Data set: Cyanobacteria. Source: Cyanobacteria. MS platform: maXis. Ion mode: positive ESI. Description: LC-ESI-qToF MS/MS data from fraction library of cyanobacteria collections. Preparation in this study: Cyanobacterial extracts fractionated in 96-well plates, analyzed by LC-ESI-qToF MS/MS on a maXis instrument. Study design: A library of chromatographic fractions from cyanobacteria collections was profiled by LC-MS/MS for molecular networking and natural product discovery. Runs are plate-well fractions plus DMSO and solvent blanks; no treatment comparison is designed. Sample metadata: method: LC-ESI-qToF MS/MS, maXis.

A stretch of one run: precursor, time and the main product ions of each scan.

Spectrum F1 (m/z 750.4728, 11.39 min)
<peaks>
292.9781/2%
294.9380/2%
388.8623/2%
430.9092/3%
519.3467/2%
521.1893/2%
653.3209/3%
693.3441/5%
694.3691/2%
696.3893/3%
709.3807/100%
709.5365/2%
710.3846/44%
711.3785/30%
712.3816/14%
746.8520/10%
747.8541/5%
748.8492/3%
</peaks>

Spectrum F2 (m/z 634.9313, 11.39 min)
<peaks>
158.9657/27%
226.9495/100%
227.9586/6%
268.2945/6%
294.9411/12%
311.2821/7%
326.8770/6%
350.8424/6%
362.8607/7%
362.9261/28%
378.4063/6%
382.1429/6%
430.9141/63%
431.9195/6%
432.0329/6%
440.8160/7%
469.3606/8%
498.9404/13%
563.2959/7%
566.9105/6%
569.3120/7%
569.4431/6%
570.3286/6%
599.8535/7%
600.3896/6%
632.4326/9%
633.1690/8%
633.4125/20%
</peaks>

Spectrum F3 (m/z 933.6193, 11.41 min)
<peaks>
226.9507/36%
362.9258/17%
430.9142/18%
459.2228/22%
460.2290/73%
461.2151/26%
469.3633/41%
491.3489/23%
492.2545/58%
519.2406/47%
520.2480/100%
521.2521/44%
533.2585/20%
547.2680/19%
548.2837/21%
575.2701/30%
593.2765/31%
606.2866/48%
607.2861/24%
608.2859/22%
635.2877/32%
636.2922/21%
703.3494/17%
829.5061/22%
830.4917/18%
884.5262/16%
901.5195/17%
902.4976/24%
</peaks>

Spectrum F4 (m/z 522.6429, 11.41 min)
<peaks>
184.8891/98%
184.9773/31%
216.9256/37%
235.2052/38%
251.9786/43%
252.8784/61%
254.2483/32%
254.3044/40%
268.3005/36%
270.3150/38%
282.3138/34%
304.9651/30%
320.8638/93%
320.9480/36%
362.9434/46%
385.2233/30%
388.8486/34%
448.4073/30%
452.2370/34%
456.3763/32%
464.5098/37%
482.2456/30%
492.5465/33%
519.8475/34%
520.3965/38%
520.4534/33%
520.5746/100%
520.8052/34%
</peaks>

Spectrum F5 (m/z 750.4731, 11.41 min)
<peaks>
226.9517/4%
521.2139/2%
631.4379/3%
653.3246/2%
654.3187/3%
693.3494/5%
696.3572/2%
709.3839/100%
710.3867/57%
711.3835/54%
712.3860/34%
713.3936/4%
746.8552/4%
747.8436/6%
748.8549/3%
</peaks>

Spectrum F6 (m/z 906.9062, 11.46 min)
<peaks>
157.0734/9%
158.9655/22%
160.9953/10%
226.9168/10%
226.9510/100%
329.2423/9%
354.9119/9%
361.2411/10%
361.3319/11%
362.9263/18%
403.8384/9%
430.9162/26%
494.5400/10%
498.9013/33%
519.2457/9%
529.3463/9%
554.2197/10%
566.8738/15%
587.4558/12%
601.4467/10%
618.2660/9%
634.3046/10%
634.8655/63%
702.8624/18%
770.8528/22%
771.8441/13%
849.8430/9%
904.5791/10%
</peaks>

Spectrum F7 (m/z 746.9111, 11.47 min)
<peaks>
226.9504/4%
693.3520/5%
709.3790/100%
710.3802/38%
711.3787/23%
</peaks>

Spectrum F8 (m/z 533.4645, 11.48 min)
<peaks>
158.9582/53%
159.9716/24%
175.9526/24%
209.1162/31%
226.9494/100%
230.9415/29%
232.1344/26%
253.1022/21%
263.8631/23%
284.3196/32%
285.2867/22%
301.1835/26%
326.8684/19%
348.2517/25%
362.9177/35%
363.9191/20%
442.3863/32%
453.7836/20%
467.0096/21%
467.9991/31%
469.3654/21%
478.5261/20%
487.8113/20%
493.3466/20%
530.5200/54%
531.3841/64%
531.4376/43%
531.5224/37%
</peaks>

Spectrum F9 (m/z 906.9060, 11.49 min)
<peaks>
93.9136/8%
118.8726/8%
143.9552/8%
158.9622/31%
226.9510/100%
227.9545/14%
294.9410/12%
301.2249/8%
321.1309/8%
362.9240/24%
379.9079/8%
430.9068/13%
453.2072/9%
494.5639/12%
498.9005/21%
548.2158/9%
566.8790/17%
567.8957/11%
580.2478/9%
617.0780/8%
634.8741/16%
702.8692/33%
770.8472/17%
771.8476/10%
772.9454/9%
811.3089/8%
838.8485/10%
904.5640/9%
</peaks>

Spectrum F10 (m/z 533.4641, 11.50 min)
<peaks>
158.9617/12%
210.1076/7%
217.1218/9%
226.9512/100%
227.9461/9%
232.1349/8%
253.7331/8%
264.7079/8%
265.9620/9%
269.1158/9%
362.9211/16%
370.9223/8%
398.3632/8%
399.3646/9%
412.4851/10%
433.3647/9%
454.7852/8%
467.7849/8%
469.7977/8%
471.7897/9%
494.9576/10%
498.8253/8%
505.0483/8%
512.5075/9%
530.5278/10%
531.3944/24%
531.5240/19%
531.5570/27%
</peaks>

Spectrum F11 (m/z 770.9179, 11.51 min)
<peaks>
135.0173/9%
147.1152/12%
158.0625/10%
158.9630/17%
226.9503/100%
227.9570/12%
243.1675/10%
247.1271/9%
252.8787/8%
263.1161/9%
263.1789/9%
294.9356/10%
345.1620/17%
360.9430/10%
362.9232/45%
417.0072/20%
430.9157/32%
432.9133/8%
445.8718/10%
469.9175/9%
473.0760/37%
480.9764/10%
498.9034/40%
500.9072/11%
566.8906/18%
567.8874/9%
634.8697/20%
767.5080/8%
</peaks>

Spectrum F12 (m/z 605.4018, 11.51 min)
<peaks>
128.9486/21%
158.9629/23%
183.1002/26%
263.1176/21%
268.9690/22%
282.3195/23%
325.1179/31%
325.1483/24%
333.9325/22%
338.3686/23%
401.9294/22%
404.9158/55%
430.9229/23%
433.2325/23%
435.2564/26%
447.2176/25%
510.5544/21%
520.5936/21%
534.4188/63%
535.2685/40%
535.4086/35%
536.2790/26%
541.8715/22%
568.3522/25%
570.3462/29%
577.3490/53%
603.4124/100%
603.5286/35%
</peaks>

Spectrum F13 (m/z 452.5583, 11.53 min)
<peaks>
158.9724/43%
181.9449/64%
226.9457/47%
247.1217/48%
257.2994/78%
259.0418/58%
259.2820/39%
315.1086/43%
320.1741/43%
320.8617/46%
370.8200/39%
377.4281/49%
382.9878/48%
385.0349/46%
385.1765/100%
386.1797/88%
403.1963/44%
413.2677/40%
450.3699/48%
450.4589/50%
450.7392/39%
</peaks>

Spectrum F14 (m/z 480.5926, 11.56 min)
<peaks>
166.1566/58%
178.8954/50%
184.8957/40%
194.0705/43%
216.9349/46%
226.9499/41%
228.2714/53%
235.1314/53%
254.2911/100%
256.2695/37%
258.2866/42%
268.2981/51%
270.3211/47%
311.1246/36%
341.2012/46%
355.2699/43%
371.1573/36%
382.3923/44%
387.3458/44%
389.3500/44%
415.4135/42%
420.8860/48%
436.4742/50%
466.8144/36%
478.3764/37%
</peaks>

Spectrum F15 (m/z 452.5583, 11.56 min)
<peaks>
90.9757/53%
158.9599/41%
181.9449/48%
187.0344/57%
226.9506/51%
242.2879/36%
252.8758/100%
259.0194/40%
279.1612/49%
329.0936/40%
336.7539/41%
363.9325/43%
382.2989/57%
385.1647/46%
385.2323/47%
386.1758/54%
445.7683/41%
449.3547/40%
</peaks>

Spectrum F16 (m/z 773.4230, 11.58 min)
<peaks>
141.1450/8%
147.1181/20%
158.9631/16%
161.1343/10%
226.9502/100%
290.1199/9%
294.9350/17%
295.9409/13%
345.1607/18%
360.9457/29%
362.9229/26%
401.2223/10%
414.9981/9%
417.0084/63%
418.0099/11%
430.9130/39%
441.3052/9%
473.0734/44%
474.0795/14%
498.9028/42%
512.6062/11%
549.0950/18%
566.8839/38%
567.8857/14%
573.1004/9%
634.8729/31%
703.3167/9%
769.6639/11%
</peaks>

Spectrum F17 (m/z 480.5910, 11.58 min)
<peaks>
136.1385/63%
156.0326/72%
172.1674/58%
182.1535/72%
208.9582/100%
230.2468/88%
240.2656/65%
242.9253/60%
254.2757/60%
270.2724/63%
406.2047/70%
412.4040/58%
412.9618/70%
413.2589/52%
437.2334/97%
441.3132/88%
471.3070/67%
472.4049/68%
473.3568/58%
477.2827/73%
477.4870/58%
478.5168/67%
</peaks>

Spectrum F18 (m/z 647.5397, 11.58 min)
<peaks>
158.9622/31%
178.1264/27%
195.0661/28%
212.0587/30%
221.1303/27%
226.9518/85%
243.9467/32%
336.2524/27%
362.9238/28%
375.8394/28%
394.2704/31%
429.3311/26%
430.9058/29%
477.3580/45%
507.3530/50%
510.3472/27%
519.3995/37%
558.4432/32%
559.3928/100%
560.3968/95%
567.9201/26%
608.6458/29%
611.9435/26%
629.4719/46%
630.4786/30%
644.4984/37%
645.4467/41%
645.5134/36%
</peaks>

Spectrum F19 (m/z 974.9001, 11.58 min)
<peaks>
200.9569/9%
226.9500/100%
228.9499/11%
294.9395/19%
359.0282/12%
362.9303/56%
428.8983/11%
430.9079/28%
494.5616/20%
498.8976/14%
505.2581/10%
566.8862/14%
589.0335/9%
634.8455/10%
634.8840/12%
636.9528/10%
638.8474/9%
657.2643/9%
702.8590/52%
770.8552/18%
838.8371/22%
839.8336/16%
863.2594/9%
872.9325/9%
906.8251/14%
908.8375/10%
970.7728/9%
972.7391/15%
</peaks>

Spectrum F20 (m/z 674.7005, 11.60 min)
<peaks>
133.0795/60%
137.8711/56%
173.0141/47%
201.8857/60%
226.9513/67%
275.1646/48%
283.2670/55%
350.8445/49%
404.9116/59%
407.9384/52%
425.2216/49%
430.1842/46%
438.4985/45%
463.2889/61%
494.5670/100%
495.5675/48%
519.3860/69%
548.5791/46%
576.9500/64%
603.1984/51%
614.1108/45%
626.2806/45%
626.7886/60%
637.3436/49%
638.2632/46%
671.4437/46%
672.4297/86%
672.4788/68%
</peaks>

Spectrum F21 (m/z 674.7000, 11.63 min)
<peaks>
226.9505/91%
318.3172/52%
326.8834/53%
347.2209/51%
349.2073/49%
352.1957/47%
401.9413/51%
433.2900/100%
459.4135/46%
511.1569/49%
534.4215/56%
552.3757/57%
583.4024/62%
597.2087/53%
598.2498/48%
601.4125/47%
603.3317/69%
605.3763/46%
606.4692/46%
612.5648/60%
629.4629/48%
650.8428/68%
667.3164/48%
670.4813/47%
670.9605/53%
671.5068/46%
671.6018/52%
672.4939/58%
</peaks>

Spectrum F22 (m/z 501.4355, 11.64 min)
<peaks>
47.9571/4%
122.9444/4%
125.0693/4%
146.1121/5%
158.9615/11%
184.1004/4%
184.8842/4%
185.8920/4%
226.9514/100%
227.9510/8%
231.2202/4%
294.9382/13%
295.9479/4%
342.1636/4%
362.9260/21%
363.9236/5%
422.1508/4%
430.9009/6%
431.9202/4%
435.3842/9%
495.5553/4%
497.3419/6%
498.3275/5%
498.5183/4%
498.5985/5%
499.2607/4%
499.3207/5%
499.3589/8%
</peaks>

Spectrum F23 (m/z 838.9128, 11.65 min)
<peaks>
158.9630/27%
226.9508/100%
230.1176/5%
235.1309/6%
294.9390/6%
294.9737/6%
331.1754/8%
362.9265/23%
363.9356/6%
393.0521/6%
428.9364/6%
430.9144/23%
438.5169/6%
471.3687/7%
496.3272/6%
498.8997/18%
520.1402/6%
566.8889/33%
567.8840/9%
587.4568/6%
634.8726/21%
662.8278/7%
701.1038/6%
702.8648/35%
733.3408/5%
770.8398/7%
775.1072/5%
835.2842/6%
</peaks>

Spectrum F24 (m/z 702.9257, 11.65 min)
<peaks>
121.0217/6%
147.1165/22%
158.9639/20%
189.1657/11%
213.0630/6%
226.9508/100%
289.1003/12%
294.9361/7%
305.0822/10%
345.1634/25%
348.0775/7%
361.1359/8%
362.9263/26%
401.2265/11%
402.2333/6%
430.9126/63%
431.9010/12%
498.8993/15%
535.2554/7%
566.8841/17%
619.2952/6%
634.3096/6%
698.4827/9%
698.9842/14%
699.4207/6%
699.4868/18%
700.4792/10%
701.3905/8%
</peaks>

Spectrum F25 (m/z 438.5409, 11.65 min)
<peaks>
243.9411/47%
265.9789/55%
300.2737/43%
302.1869/43%
371.1645/100%
396.4123/39%
399.2380/51%
426.7304/52%
436.3391/46%
436.3813/83%
</peaks>

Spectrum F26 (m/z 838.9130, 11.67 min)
<peaks>
90.9736/7%
158.9644/17%
226.9507/100%
227.9492/10%
283.0504/8%
302.2274/9%
310.9380/7%
331.2912/7%
362.9231/27%
430.9168/38%
470.4057/7%
496.9745/8%
498.8996/19%
499.9125/8%
503.0522/8%
524.8429/8%
537.2550/9%
560.2798/8%
566.8925/26%
568.8777/7%
634.8689/28%
634.9122/9%
635.3634/8%
674.6208/8%
702.8669/51%
712.6574/7%
768.8876/7%
770.8472/11%
</peaks>

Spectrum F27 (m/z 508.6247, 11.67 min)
<peaks>
122.0966/82%
146.1123/70%
158.9696/85%
200.9545/60%
225.0268/73%
226.9505/57%
235.2011/90%
256.2647/100%
270.3205/73%
271.9832/83%
284.3038/65%
299.1885/67%
302.9690/67%
388.6776/68%
420.7994/82%
434.4969/60%
439.1460/97%
440.1684/97%
441.2878/60%
449.9234/92%
465.5289/65%
466.5015/82%
469.3232/72%
505.2920/67%
505.5099/60%
505.5500/58%
506.3268/55%
506.5603/63%
</peaks>

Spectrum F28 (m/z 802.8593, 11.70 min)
<peaks>
158.9635/27%
226.9511/100%
227.9565/8%
239.0952/8%
240.2658/9%
295.1611/9%
308.2557/8%
362.9250/18%
363.9540/10%
430.9136/26%
457.3347/8%
480.5401/8%
491.1755/8%
498.9026/23%
508.5915/10%
515.8819/8%
524.1979/8%
525.1885/7%
536.8807/8%
566.8926/24%
593.2815/8%
634.8729/11%
660.4620/8%
702.9161/8%
703.8608/8%
709.3817/24%
710.3764/8%
799.6130/8%
</peaks>

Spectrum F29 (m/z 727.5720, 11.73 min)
<peaks>
90.9733/15%
136.1128/14%
158.9652/14%
197.9779/18%
216.9132/14%
226.9482/17%
243.1732/17%
252.8997/17%
279.2095/15%
290.1535/15%
320.8593/15%
343.2238/17%
362.9253/26%
416.2836/17%
420.8796/26%
422.8862/14%
430.9149/19%
449.3059/16%
518.0575/15%
523.9708/17%
559.2939/16%
657.4852/16%
685.4343/100%
686.4335/75%
687.4507/20%
722.9916/17%
725.5128/15%
725.6746/15%
</peaks>

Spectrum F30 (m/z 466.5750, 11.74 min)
<peaks>
147.1169/38%
150.1248/36%
160.9651/37%
169.0567/48%
226.9537/43%
242.2439/35%
243.2856/30%
260.0156/40%
308.1442/37%
351.1960/36%
357.1424/39%
420.8766/33%
427.3551/42%
428.3470/43%
463.4016/38%
464.5163/100%
</peaks>

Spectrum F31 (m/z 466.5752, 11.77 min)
<peaks>
158.9625/30%
195.1337/31%
207.0967/28%
215.2532/31%
226.9500/100%
242.2835/58%
265.9678/41%
270.9742/30%
300.1089/38%
315.1563/43%
319.8327/30%
331.0820/32%
333.2070/35%
339.1500/37%
346.7368/28%
366.2937/36%
367.9331/35%
376.3352/30%
379.0691/40%
420.2251/33%
425.3310/32%
427.3566/42%
433.9134/33%
435.1328/33%
451.3945/33%
463.2790/31%
464.2908/41%
464.5099/37%
</peaks>

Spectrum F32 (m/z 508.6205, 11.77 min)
<peaks>
123.0928/29%
146.1151/25%
155.0705/23%
172.1761/27%
197.0535/25%
203.0619/23%
226.0733/23%
226.2516/23%
226.9485/25%
228.2355/20%
254.2891/25%
256.2654/44%
256.2952/24%
270.3170/21%
284.2977/100%
291.9340/23%
371.1640/55%
372.9768/21%
391.2405/23%
396.4093/24%
439.1477/21%
441.2514/21%
466.4867/21%
468.9839/21%
481.8253/25%
505.5110/59%
506.5484/40%
506.8092/33%
</peaks>

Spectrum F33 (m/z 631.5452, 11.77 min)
<peaks>
90.9765/10%
157.0017/11%
158.9634/43%
159.9700/11%
179.0632/9%
185.0906/10%
195.1198/10%
216.9321/9%
226.9524/100%
256.1709/9%
278.2080/10%
294.9377/17%
362.9269/67%
363.9165/10%
402.3061/9%
430.9149/69%
446.2980/8%
461.2231/13%
503.4865/10%
521.5991/9%
554.2314/9%
561.2931/10%
563.2964/17%
584.5105/9%
598.8922/10%
628.4077/8%
629.4623/14%
629.5961/9%
</peaks>

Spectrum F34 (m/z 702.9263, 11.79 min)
<peaks>
135.0915/7%
158.9637/42%
207.0991/5%
226.9513/68%
227.9576/8%
289.0995/9%
294.9388/9%
345.1573/12%
352.2301/6%
362.9271/30%
363.9201/8%
364.9309/6%
430.9155/100%
431.9136/16%
432.9184/8%
494.5578/10%
498.9031/44%
566.8908/27%
632.4995/8%
634.8809/8%
669.4597/6%
670.9826/7%
698.9857/10%
699.4890/5%
699.9139/6%
699.9922/9%
700.4574/9%
701.3928/8%
</peaks>

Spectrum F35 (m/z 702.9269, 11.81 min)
<peaks>
147.1149/8%
158.9650/38%
162.9432/6%
189.1647/5%
226.9505/85%
228.7707/6%
248.1706/5%
289.0974/12%
292.9662/6%
294.9440/12%
305.0789/7%
308.1659/6%
345.1588/18%
361.1387/7%
362.9264/25%
417.1963/6%
430.9149/100%
431.9228/10%
432.9243/7%
498.9019/29%
566.8883/38%
621.4138/5%
631.1735/6%
698.9836/13%
699.4891/21%
699.9969/8%
700.4205/11%
701.3937/10%
</peaks>

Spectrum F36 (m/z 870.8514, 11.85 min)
<peaks>
134.0553/7%
158.9666/11%
194.0343/8%
226.9500/100%
227.9558/7%
228.9576/7%
242.9217/9%
256.9642/8%
263.1215/7%
284.9521/8%
294.9406/8%
318.2259/7%
352.8431/13%
361.2422/7%
362.9226/13%
371.3258/7%
393.1260/8%
430.9127/32%
432.9104/8%
437.1976/7%
490.8816/7%
498.8974/18%
510.7942/7%
532.8420/7%
566.8846/9%
664.8568/9%
830.2782/12%
868.5673/9%
</peaks>

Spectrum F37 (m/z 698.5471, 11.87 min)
<peaks>
158.9620/22%
175.9610/11%
191.0659/14%
225.8393/11%
226.9499/100%
227.9523/10%
283.2579/9%
284.9180/9%
294.9409/13%
295.9483/10%
312.2977/9%
359.2249/12%
362.9275/35%
406.3058/9%
422.7975/8%
430.9148/83%
463.8817/10%
498.9040/13%
524.8154/8%
566.8928/48%
588.4312/8%
634.8736/17%
662.4740/9%
665.9354/10%
687.9888/10%
695.9498/9%
696.4575/9%
696.6653/17%
</peaks>

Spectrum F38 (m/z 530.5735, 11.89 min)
<peaks>
158.9626/26%
174.0291/9%
176.9708/8%
216.9227/12%
226.9503/100%
227.9518/19%
243.9441/10%
271.9864/10%
285.1801/10%
294.9325/9%
307.3101/10%
314.0437/8%
365.0295/11%
376.6816/11%
416.2443/10%
430.9112/12%
432.3799/13%
442.0488/10%
447.8997/9%
456.3869/10%
465.2220/8%
496.8103/9%
498.9042/10%
500.1822/11%
527.2958/9%
528.3311/8%
528.5169/25%
528.5505/17%
</peaks>

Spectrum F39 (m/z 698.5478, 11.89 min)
<peaks>
146.1219/8%
147.1170/7%
148.9763/8%
153.1410/6%
158.9628/24%
200.9629/7%
219.1645/7%
226.9509/100%
263.1179/7%
294.9336/10%
301.2294/7%
362.9239/21%
364.9268/6%
430.9146/40%
493.1317/6%
494.1838/6%
498.9027/9%
547.0814/7%
564.1909/6%
566.8862/27%
568.8890/7%
632.5527/6%
634.6312/6%
634.8723/8%
664.4575/7%
695.6140/6%
696.4905/6%
696.6608/10%
</peaks>

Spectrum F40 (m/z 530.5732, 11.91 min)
<peaks>
146.1171/8%
158.9630/15%
159.9746/8%
171.0599/10%
199.2095/7%
217.0282/8%
226.9496/100%
257.8736/8%
268.9693/7%
269.9328/7%
270.9766/8%
289.2738/7%
324.9836/8%
344.0253/9%
362.9231/14%
377.2146/10%
387.2666/7%
394.8883/9%
430.9066/25%
438.1875/7%
447.7607/7%
447.8955/7%
460.9678/7%
463.2219/7%
469.8188/9%
526.2978/8%
527.4010/8%
528.5454/21%
</peaks>

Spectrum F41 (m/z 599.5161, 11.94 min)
<peaks>
122.0980/16%
158.9635/61%
159.9758/15%
218.0679/20%
226.9506/100%
228.9606/21%
283.2514/15%
285.8097/16%
294.9437/23%
315.1953/15%
340.3825/18%
362.9260/50%
421.9852/16%
430.9159/40%
443.0716/17%
455.1820/16%
460.8883/19%
494.5527/17%
509.5951/15%
552.6122/15%
558.4227/17%
563.4510/18%
569.3561/16%
575.4351/15%
596.5918/25%
596.6308/18%
597.4485/16%
597.5975/21%
</peaks>

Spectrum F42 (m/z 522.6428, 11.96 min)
<peaks>
96.9814/17%
103.9529/20%
158.9671/19%
184.8852/31%
216.9287/13%
226.9480/26%
235.1676/15%
242.2565/19%
245.1484/21%
249.9193/17%
252.8817/14%
254.2822/16%
268.2935/26%
270.3136/75%
271.3138/33%
320.8695/20%
338.2484/15%
354.3730/14%
376.2687/19%
379.4209/18%
392.0389/20%
428.7634/16%
436.4984/15%
447.2980/20%
457.0731/14%
519.3600/18%
520.4261/14%
520.5816/100%
</peaks>

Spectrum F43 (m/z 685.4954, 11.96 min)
<peaks>
144.0035/60%
158.9668/83%
178.1082/45%
219.1145/62%
226.9510/73%
252.8722/48%
262.1667/47%
291.2334/44%
358.3734/65%
362.9294/76%
411.1130/49%
416.9430/45%
420.8730/49%
430.9228/67%
467.5576/44%
469.0647/60%
470.2419/46%
522.5800/45%
553.3265/43%
619.9999/58%
622.3754/63%
647.8881/48%
664.4475/58%
667.3434/45%
670.6114/49%
673.8644/47%
683.4377/100%
683.5387/51%
</peaks>

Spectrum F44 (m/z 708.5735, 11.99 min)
<peaks>
107.9647/9%
226.9506/22%
294.9384/16%
301.1627/15%
362.9214/17%
371.7420/9%
376.1823/8%
401.2228/9%
439.2007/22%
495.2633/100%
496.2638/43%
497.2674/18%
498.2664/11%
499.3176/9%
507.1376/10%
551.3269/69%
552.3284/39%
553.3354/13%
583.1030/9%
607.3883/23%
608.3840/15%
609.3841/11%
663.4512/80%
664.4542/44%
665.4554/19%
665.4949/9%
705.3973/20%
706.3943/10%
</peaks>

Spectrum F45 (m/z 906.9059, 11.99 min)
<peaks>
158.9613/19%
159.9615/11%
226.9501/100%
229.0012/11%
294.9399/18%
311.2861/11%
362.9244/59%
430.9135/28%
431.9296/12%
494.5612/19%
498.8991/25%
512.8983/12%
544.9269/11%
566.8876/19%
624.7878/12%
631.3751/13%
634.8737/36%
635.8754/13%
674.6251/18%
685.4370/20%
702.8613/40%
751.8543/12%
770.8517/33%
771.8560/14%
838.8344/13%
842.2596/12%
903.1346/12%
903.5652/13%
</peaks>

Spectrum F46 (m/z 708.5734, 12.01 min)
<peaks>
226.9518/5%
265.9713/3%
383.1389/4%
430.9044/4%
439.2019/24%
440.2001/3%
441.2015/4%
448.9093/3%
495.2629/55%
496.2677/34%
497.2679/4%
551.3227/33%
551.3947/4%
552.3294/17%
553.3354/5%
560.2823/3%
599.5729/3%
607.2853/3%
607.3875/17%
608.3865/9%
663.4516/100%
664.4549/41%
665.4581/9%
666.4641/3%
705.3953/6%
705.4711/5%
706.3948/4%
706.4835/4%
</peaks>

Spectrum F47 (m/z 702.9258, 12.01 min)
<peaks>
137.9552/7%
158.9609/38%
226.9496/82%
227.9508/7%
267.1570/6%
294.9355/17%
362.9260/24%
430.9152/100%
431.9186/20%
439.1982/16%
462.4969/7%
494.5670/6%
495.2633/39%
496.2765/8%
498.9037/25%
551.3216/27%
566.8872/24%
603.4135/6%
607.3855/8%
619.2941/6%
631.4199/7%
634.8665/9%
663.4494/37%
671.4694/6%
674.5872/7%
685.4271/9%
699.4832/15%
701.4062/31%
</peaks>

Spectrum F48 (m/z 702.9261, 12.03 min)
<peaks>
134.9963/9%
158.9614/64%
170.1940/10%
184.9570/10%
226.9496/100%
259.1718/9%
294.9394/32%
362.9274/36%
363.1643/10%
383.1456/10%
390.7898/9%
422.1870/10%
430.9122/72%
431.9196/24%
439.2031/12%
495.2635/55%
498.9016/22%
499.9058/9%
551.3244/25%
566.8858/31%
567.9009/13%
633.4269/10%
663.4534/42%
685.4354/17%
686.4362/13%
699.4797/9%
701.1437/12%
701.4031/85%
</peaks>

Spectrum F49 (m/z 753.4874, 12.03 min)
<peaks>
149.8369/4%
158.9620/3%
226.9481/10%
254.0815/4%
256.9631/4%
278.0339/3%
318.8957/4%
320.8565/3%
362.9227/5%
402.1881/3%
419.7661/5%
424.3705/11%
447.2923/4%
465.2227/4%
506.1840/4%
573.8385/4%
685.4306/100%
686.4333/67%
686.5368/5%
687.4407/26%
709.3777/37%
710.3786/24%
711.3770/43%
712.3807/16%
714.3837/5%
723.2648/4%
727.9922/3%
750.9439/4%
</peaks>

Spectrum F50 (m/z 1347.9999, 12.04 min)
<peaks>
226.9504/6%
242.8600/4%
362.9482/4%
413.3174/3%
430.9104/3%
498.8956/4%
516.8944/4%
566.8852/5%
566.9291/4%
569.4191/3%
576.9122/3%
581.8740/3%
626.5998/3%
685.4317/100%
685.5235/5%
686.4357/39%
687.4425/21%
688.4395/5%
690.0082/4%
702.8412/4%
703.4322/3%
718.6168/3%
726.4478/4%
732.8427/4%
1012.2656/3%
1017.7997/3%
1042.7891/3%
1184.2509/3%
</peaks>

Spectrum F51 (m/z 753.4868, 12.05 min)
<peaks>
94.0698/8%
158.9643/6%
159.9673/3%
226.9515/13%
378.3136/3%
381.7308/3%
382.8163/3%
419.7557/4%
423.2811/3%
430.9160/5%
515.2423/4%
629.7693/3%
685.4344/100%
685.5756/3%
686.4384/56%
687.4401/18%
687.5411/3%
693.3646/6%
694.3383/4%
694.3797/4%
696.3459/4%
709.3787/27%
710.3815/20%
711.3776/35%
711.5446/3%
712.3813/16%
713.3806/3%
726.4417/3%
</peaks>
